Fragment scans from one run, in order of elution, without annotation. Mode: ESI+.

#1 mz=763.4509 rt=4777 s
80.9482 5
82.9454 3
90.9770 15
120.9666 3
158.9641 11
164.0080 2
176.9927 4
198.9741 100
216.9230 7
216.9842 7
218.9194 12
226.9512 27
299.1955 6
435.1883 14
487.2438 10
509.2259 9
763.4462 27

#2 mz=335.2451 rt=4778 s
62.9824 30
80.9483 17
82.9453 5
90.9769 16
102.9482 7
116.9639 6
118.9432 5
119.9510 5
130.9689 7
131.9874 6
132.9585 8
144.9586 7
163.0053 5
201.8647 10
208.8822 9
219.8748 22
220.8834 7
225.8860 8
226.8936 6
236.8774 6
238.2163 68
250.8935 8
253.8814 7
254.8884 5
264.9083 4
268.9032 5
274.1927 100
275.1968 7
285.8151 5
297.8150 5
303.1407 38
308.8067 11
309.8149 7
320.9046 7
324.8989 9
326.8199 5

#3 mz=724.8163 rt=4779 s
62.9823 9
80.9482 17
82.9455 9
90.9771 41
158.9642 24
198.9566 14
216.9230 12
226.9514 28
440.7065 12
453.7253 10
454.7225 51
456.7020 13
466.7419 10
468.7377 100
470.7178 9
482.7534 89
483.7513 10
484.7332 17
502.7384 16
504.7805 27
505.7560 11
518.7911 15
519.7659 13
526.7058 11
542.7046 17
544.7902 19
548.6790 16
549.8115 19
555.7865 11
556.7146 22
560.6947 10
562.6883 25
576.7047 32
578.6859 12
590.7201 25
592.7004 11

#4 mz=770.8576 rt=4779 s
80.9485 7
90.9770 25
158.9639 23
184.0735 7
198.9567 2
216.9221 13
226.9514 86
307.1350 4
454.7215 9
464.7455 5
467.7412 6
468.7380 42
470.7183 4
480.7577 6
481.7588 11
482.7539 100
483.7534 7
484.7395 5
494.7734 5
495.7735 8
496.7695 79
497.7691 8
498.7487 12
502.7482 4
510.7899 9
512.7663 2
516.7595 14
530.7756 6
540.7966 5
542.7796 2
554.8105 2
558.8053 9
564.7813 6
572.8218 18
578.7972 6
603.8377 2

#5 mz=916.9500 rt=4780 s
80.9482 7
90.9770 70
158.9639 33
198.9570 7
198.9739 6
216.9224 26
226.9510 77
319.8337 24
323.8276 5
333.8490 14
337.8437 25
351.8597 16
363.8594 14
364.8662 6
365.8711 6
381.8710 54
382.7537 6
382.8737 8
393.8884 5
395.8858 100
396.7682 6
396.8892 6
399.8812 7
409.9010 84
413.8997 8
427.9130 19
440.7956 14
454.8061 23
456.7881 17
468.8200 8
470.8040 14
484.8163 6
498.8340 19
499.8442 6
512.8469 19
526.8658 6

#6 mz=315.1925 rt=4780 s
51.9406 3
62.9825 8
70.0656 4
84.0810 6
90.9769 3
102.9485 6
116.9641 5
144.9952 3
163.0059 6
197.9197 4
215.0891 4
218.1911 3
240.2323 4
254.2115 100
254.2477 50
255.1571 4
255.2148 7
255.2499 4
268.2636 5
269.2665 38
270.2428 8
270.2699 4
308.8069 3

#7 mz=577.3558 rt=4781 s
57.9386 1
62.9821 2
66.9936 2
66.9976 3
80.9478 4
90.9770 27
91.0573 1
158.9638 20
164.9201 1
188.9269 3
198.9554 4
198.9717 1
216.9207 4
226.9501 5
236.9075 1
287.1434 1
294.9531 1
345.1865 1
403.2288 1
429.2767 1
487.3182 3
505.3293 2
517.3280 3
545.3222 1
577.3527 100

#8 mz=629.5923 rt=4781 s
59.0499 2
62.9824 4
80.9481 16
82.9454 8
90.9770 52
158.9638 25
164.9194 2
198.9569 4
216.9224 18
218.9206 3
226.9516 25
240.2319 80
241.2368 3
268.2632 100
269.2663 3
301.1415 19
301.2850 33
329.3157 20
485.3582 2
513.3077 2

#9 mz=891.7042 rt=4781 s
69.0704 3
80.9481 6
90.9772 53
137.0072 3
146.9812 4
158.9639 32
198.9748 13
216.9229 21
218.9194 14
226.9513 53
291.1943 34
345.2391 36
379.8766 4
381.8711 6
393.8886 4
395.8861 5
547.2648 5
547.4752 4
551.6436 4
569.4598 4
583.4318 16
633.2715 4
637.4806 60
637.5784 6
638.4843 6
687.4815 75
688.4794 21
751.4468 4
759.2704 4
765.4550 4
774.5329 4
823.6741 5
891.7060 100

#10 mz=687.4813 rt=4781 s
62.9825 2
80.9484 6
82.9454 3
90.9771 21
151.9850 5
155.8516 1
158.9639 12
169.9951 18
172.0851 1
198.9570 2
216.9222 9
218.9193 8
224.8949 1
226.9516 13
285.1085 1
570.6641 2
687.4816 100

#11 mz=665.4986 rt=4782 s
62.9824 4
80.9484 5
90.9770 16
130.0028 20
148.0132 100
158.9641 9
198.9565 13
216.9219 5
218.9195 2
226.9512 12
530.6628 3
540.4747 61
541.4799 9
548.6753 9
558.4850 79
559.4869 12
562.6898 4

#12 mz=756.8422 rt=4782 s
62.9826 11
80.9483 25
90.9769 83
130.1236 5
158.9641 54
184.0734 34
216.9225 36
218.9207 12
226.9512 68
237.0274 6
240.9658 5
331.2024 6
409.3524 6
428.4215 6
607.8132 5
688.4840 100
689.4885 29

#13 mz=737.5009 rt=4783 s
62.9824 1
80.9484 5
90.9770 17
95.0327 1
120.9662 2
158.9639 7
164.0085 2
198.9569 3
198.9752 8
216.9220 6
218.9200 1
226.9517 11
237.0867 1
321.7896 1
435.1845 1
560.6999 2
596.4752 2
729.5300 1
737.5021 100

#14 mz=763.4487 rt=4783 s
80.9485 4
90.9771 15
158.9639 12
164.0084 3
176.9921 3
198.9740 100
216.9223 8
216.9852 10
218.9191 12
226.9513 27
299.1965 5
435.1884 19
487.2444 8
509.2249 8
763.4437 29

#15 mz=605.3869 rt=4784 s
68.9378 1
80.9483 6
82.9453 1
90.9769 6
128.9534 1
158.9637 4
206.8937 2
216.9228 12
226.9508 4
248.9211 1
340.8456 1
458.4689 1
605.3867 100

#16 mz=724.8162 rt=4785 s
80.9482 13
90.9771 40
158.9640 26
198.9565 17
216.9221 18
218.9203 10
226.9513 28
440.7047 15
450.7291 10
454.7222 51
456.7037 10
467.7440 11
468.7383 100
482.7537 91
484.7288 15
490.7605 12
502.7436 14
504.7787 25
505.7444 14
518.7886 15
519.7635 20
526.7104 15
528.6847 9
542.6998 11
544.7899 15
548.6743 15
549.8156 14
556.7164 18
562.6910 25
574.7132 9
575.7077 10
576.7059 33
577.6858 12
578.6820 12
590.7228 19
592.7020 14

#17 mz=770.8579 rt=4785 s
80.9485 7
90.9769 30
158.9640 30
184.0736 7
198.9569 3
216.9218 17
226.9515 91
307.1356 6
443.1328 2
450.7245 5
454.7229 8
464.7430 5
467.7429 6
468.7385 38
469.7390 5
480.7578 6
481.7589 11
482.7541 100
483.7570 11
484.7419 2
494.7771 2
495.7731 10
496.7693 81
497.7712 9
498.7483 13
502.7435 3
510.7835 7
512.7688 2
516.7603 13
528.7594 6
530.7784 6
542.7783 3
558.8058 11
564.7770 6
572.8227 16
578.7988 7

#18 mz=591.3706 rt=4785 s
65.0465 1
80.9480 4
82.9450 2
90.9770 13
158.9633 5
192.8806 1
216.9216 5
218.9184 1
226.9503 5
285.2095 1
299.9586 1
387.0120 1
395.8832 1
397.9062 1
405.8717 1
454.9995 1
455.2361 1
545.3587 5
581.1437 1
591.3709 100

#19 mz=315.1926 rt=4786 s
62.9824 11
70.0657 4
84.0811 5
90.9771 3
102.9484 6
116.9639 6
144.9949 4
163.0056 10
197.9198 4
240.2320 7
254.2116 100
254.2479 53
255.1568 6
255.2143 7
255.2513 4
268.2637 5
269.2664 47
270.2430 9
270.2704 6
283.2812 3

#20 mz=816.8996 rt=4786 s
66.8830 20
80.9483 16
82.9454 9
90.9768 100
158.9644 41
198.9572 9
198.9739 9
216.9231 35
218.9198 12
226.9309 11
226.9514 84
358.7542 8
372.7672 14
374.7852 15
386.7845 34
388.7994 14
400.8018 35
405.8205 9
414.8167 48
420.7920 13
423.8300 32
425.8133 9
428.8323 33
432.8250 12
434.8057 24
437.8482 31
439.8287 10
446.8397 9
448.8208 12
449.1917 9
481.8761 16
482.7567 12
495.8889 85
496.7700 41
510.7839 13
688.4795 12

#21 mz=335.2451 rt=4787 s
51.9406 6
62.9824 28
80.9484 15
82.9454 6
85.9458 5
90.9771 16
102.9484 7
116.9639 6
119.9512 5
131.9875 6
132.9585 6
144.9588 6
149.9980 5
163.0059 7
201.8645 11
208.8835 8
209.8917 5
219.8748 26
220.8841 9
225.8846 5
226.8941 8
236.8783 8
238.2164 58
239.2200 6
250.8925 10
253.8794 12
254.8881 11
264.9098 6
274.1928 100
275.1967 6
303.1408 36
308.8072 14
309.8134 8
320.9053 6
324.8982 11
326.8184 6

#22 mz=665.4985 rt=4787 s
62.9825 4
67.0078 3
80.9483 5
90.9771 13
101.9719 3
130.0029 22
148.0134 100
158.9642 8
198.9568 12
216.9222 5
226.9514 14
530.6661 3
540.4752 58
541.4807 8
548.6771 8
558.4852 68
559.4901 11
562.6923 3

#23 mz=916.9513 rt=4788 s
80.9482 24
82.9455 6
90.9771 64
146.9819 7
158.9637 34
198.9569 8
216.9236 36
226.9512 72
305.8178 8
319.8348 19
323.8292 8
333.8503 13
337.8432 25
351.8596 21
363.8606 7
364.7401 18
364.8676 11
367.8558 7
377.8741 12
381.8710 53
395.8862 100
396.8907 7
407.9058 5
409.9013 87
410.9048 6
413.8976 7
427.9116 13
440.7933 18
454.8102 29
456.7883 7
468.8239 8
470.8032 17
484.8183 8
498.8335 15
512.8511 22
526.8641 7

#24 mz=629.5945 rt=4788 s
51.0138 2
62.9823 3
73.9568 2
80.9484 22
82.9454 4
90.9770 58
158.9642 27
216.9223 19
218.9209 4
226.9512 42
230.9388 4
240.2317 100
240.9664 3
241.2364 4
268.2633 100
269.2672 4
300.8968 4
301.1400 19
301.2845 32
311.9885 3
314.2432 3
319.8776 3
329.3161 26
464.3414 3
561.2910 4

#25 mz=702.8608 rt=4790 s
62.9823 3
80.9482 7
90.9769 30
158.9639 30
216.9227 12
226.9512 100

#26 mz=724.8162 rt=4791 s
80.9483 11
90.9769 45
158.9640 27
198.9567 12
216.9229 17
226.9517 29
454.7222 52
456.7017 12
467.7421 14
468.7380 100
481.7583 13
482.7535 99
484.7339 18
490.7629 15
502.7447 17
504.7792 34
505.7530 14
518.7898 15
519.7642 20
526.7061 15
541.7706 13
542.7023 13
544.7914 14
546.6689 11
548.6786 16
549.8095 18
555.7868 11
556.7191 24
560.6829 12
561.6854 10
562.6923 34
574.7037 10
576.7051 31
578.6855 14
590.7219 29
592.7003 11

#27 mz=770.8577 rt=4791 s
80.9484 8
90.9770 23
158.9638 25
184.0733 6
216.9226 16
226.9514 85
307.1365 3
440.7061 3
448.7476 2
454.7218 8
464.7440 5
466.7422 2
467.7423 3
468.7385 41
469.7392 2
470.7159 2
480.7592 9
481.7574 7
482.7538 100
483.7545 10
484.7376 6
494.7684 4
495.7724 7
496.7697 79
497.7705 9
498.7475 12
502.7436 2
510.7841 4
512.7679 3
516.7596 13
530.7744 5
544.7887 2
558.8041 9
564.7791 5
572.8217 17
578.7986 3

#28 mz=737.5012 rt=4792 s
62.9823 2
80.9485 6
81.0705 1
82.9455 1
90.9770 18
120.9667 2
158.9641 11
164.0084 2
198.9737 9
216.9234 7
218.9197 1
226.9508 11
284.9126 1
339.1593 1
574.7144 1
737.5017 100

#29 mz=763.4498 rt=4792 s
80.9482 4
90.9770 15
146.9819 3
158.9639 13
176.9926 4
198.9742 100
216.9226 7
216.9846 9
218.9194 13
226.9514 25
299.1944 7
435.1883 12
487.2418 8
509.2263 6
763.4429 29

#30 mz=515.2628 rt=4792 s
59.0498 4
80.9485 1
82.9449 1
89.9109 1
90.9771 11
107.9673 4
142.9389 1
158.9640 6
164.9213 1
176.9921 1
220.8814 1
226.9517 5
243.9429 2
285.8150 1
310.8517 1
311.1268 2
336.8021 1
355.8199 1
382.7531 1
384.7251 1
395.3158 4
398.7463 7
412.7617 4
414.7404 1
415.7503 1
416.7555 2
430.7718 2
447.2930 1
455.3391 1
515.2625 100

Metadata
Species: Bathymodiolus azoricus
Mass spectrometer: Q Exactive
Preparation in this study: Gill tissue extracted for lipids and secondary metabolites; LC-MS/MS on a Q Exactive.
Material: gill tissue
Title: Bathymodiolus comp
